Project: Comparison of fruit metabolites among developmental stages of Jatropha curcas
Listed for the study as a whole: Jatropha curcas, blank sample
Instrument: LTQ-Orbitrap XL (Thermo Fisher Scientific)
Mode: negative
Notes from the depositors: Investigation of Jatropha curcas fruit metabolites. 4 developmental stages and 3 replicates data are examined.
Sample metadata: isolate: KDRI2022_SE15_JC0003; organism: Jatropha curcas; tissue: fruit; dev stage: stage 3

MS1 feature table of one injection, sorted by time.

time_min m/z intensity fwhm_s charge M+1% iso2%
20.34 452.531 1.3e5 27 - - -
20.34 457.022 1.3e5 13 - - -
20.34 571.023 1.3e5 13 2 61 -
20.34 453.038 1.3e5 32 - - -
20.34 461.165 9.7e4 7 - - -
20.34 727.589 8.3e4 11 - - -
20.34 1475.202 7.9e4 9 - - -
20.34 643.067 7.6e4 11 - - -
20.38 337.092 8.0e5 9 1 19 -
20.38 580.029 3.2e5 11 2 49 -
20.38 1116.083 1.9e5 9 2 110 -
20.38 652.072 1.8e5 9 2 55 -
20.38 1448.787 1.2e5 56 - - -
20.38 1046.079 1.1e5 18 2 91 -
20.38 173.045 9.5e4 11 - - -
20.38 1290.639 8.9e4 9 - - -
20.38 544.030 7.4e4 11 - - -
20.41 1114.086 2.0e5 9 2 114 -
20.41 466.003 9.6e4 11 - - -
20.41 576.038 8.8e4 13 - - -
20.41 1147.073 7.2e4 14 - - -
20.41 553.012 7.1e4 13 - - -
20.41 415.040 7.1e4 13 2 57 -
20.44 981.083 4.6e5 22 1 54 -
20.44 815.057 2.8e5 35 - - -
20.44 1029.071 1.6e5 18 - - -
20.44 963.072 1.1e5 16 - - -
20.44 1474.198 9.5e4 16 - - -
20.46 861.062 4.8e5 31 - - -
20.46 997.078 4.0e5 14 1 64 -
20.46 744.377 2.1e5 9 1 40 -
20.46 433.207 1.9e5 8 - - -
20.46 569.074 1.7e5 58 - - -
20.46 777.085 1.5e5 7 - - -
20.46 462.043 1.2e5 23 - - -
20.49 613.145 1.5e5 8 - - -
20.49 742.285 1.4e5 8 - - -
20.49 429.153 1.2e5 7 - - -
20.49 153.019 8.7e4 15 - - -
20.49 490.540 7.6e4 22 - - -
20.49 581.113 7.2e4 7 - - -
20.49 585.218 6.8e4 10 - - -
20.52 796.202 6.3e5 12 1 39 11
20.52 1343.292 3.6e5 7 - - -
20.52 357.061 2.6e5 12 1 25 -
20.52 999.138 2.2e5 8 2 108 -
20.52 510.088 2.0e5 12 1 24 -
20.52 483.069 2.0e5 12 - - -
20.52 1244.300 1.3e5 7 1 68 -
20.52 1399.172 1.2e5 12 1 49 34
20.52 1417.184 1.2e5 8 1 69 -
20.52 923.634 1.1e5 8 - - -
20.52 1224.190 8.2e4 7 - - -
20.52 537.087 7.9e4 10 - - -
20.52 1061.487 6.8e4 8 - - -
20.55 327.051 4.0e5 8 1 20 -
20.55 588.098 3.5e5 10 1 36 -
20.55 447.080 1.3e5 7 - - -
20.55 429.082 1.0e5 8 - - -
20.55 787.601 8.9e4 8 - - -
20.55 1011.148 8.8e4 7 2 76 -
20.55 964.076 6.7e4 19 - - -
20.57 1180.435 7.7e4 35 - - -
20.57 217.030 7.1e4 42 - - -
20.60 399.025 3.7e5 61 - - -
20.60 542.033 2.5e5 30 1 28 -
20.60 599.103 2.4e5 8 1 29 -
20.60 999.094 2.2e5 22 1 46 -
20.60 862.066 2.1e5 31 - - -
20.60 215.033 1.8e5 62 - - -
20.60 729.144 1.0e5 8 - - -
20.60 225.056 9.5e4 19 - - -
20.60 641.069 9.2e4 15 2 62 -
20.60 476.041 8.2e4 10 - - -
20.63 816.059 1.4e5 12 - - -
20.63 493.043 1.2e5 10 - - -
20.63 1319.648 1.1e5 31 1 80 -
20.63 199.099 7.1e4 24 - - -
20.66 697.211 6.9e5 56 1 38 8
20.66 875.324 6.3e5 82 1 35 14
20.66 1145.684 5.0e5 51 1 68 27
20.66 570.067 4.2e5 60 1 29 -
20.66 905.176 3.1e5 9 1 51 -
20.66 440.928 2.6e5 58 1 19 50
20.66 438.931 2.4e5 56 - - -
20.66 983.100 2.2e5 16 1 46 15
20.66 304.112 2.0e5 16 1 20 -
20.66 1019.063 1.7e5 16 1 50 -
20.66 490.038 1.5e5 26 1 44 -
20.66 1449.791 1.5e5 33 1 47 -
20.66 164.951 1.2e5 86 - - -
20.66 384.078 1.2e5 25 - - -
20.66 661.023 1.2e5 20 2 72 -
20.66 983.062 1.2e5 19 1 58 -
20.66 481.033 1.0e5 12 - - -
20.66 322.123 8.8e4 39 - - -
20.66 1029.572 8.5e4 35 - - -
20.66 416.089 7.6e4 19 - - -
20.69 394.107 7.0e5 66 1 23 -
20.69 568.071 6.5e5 58 - - -
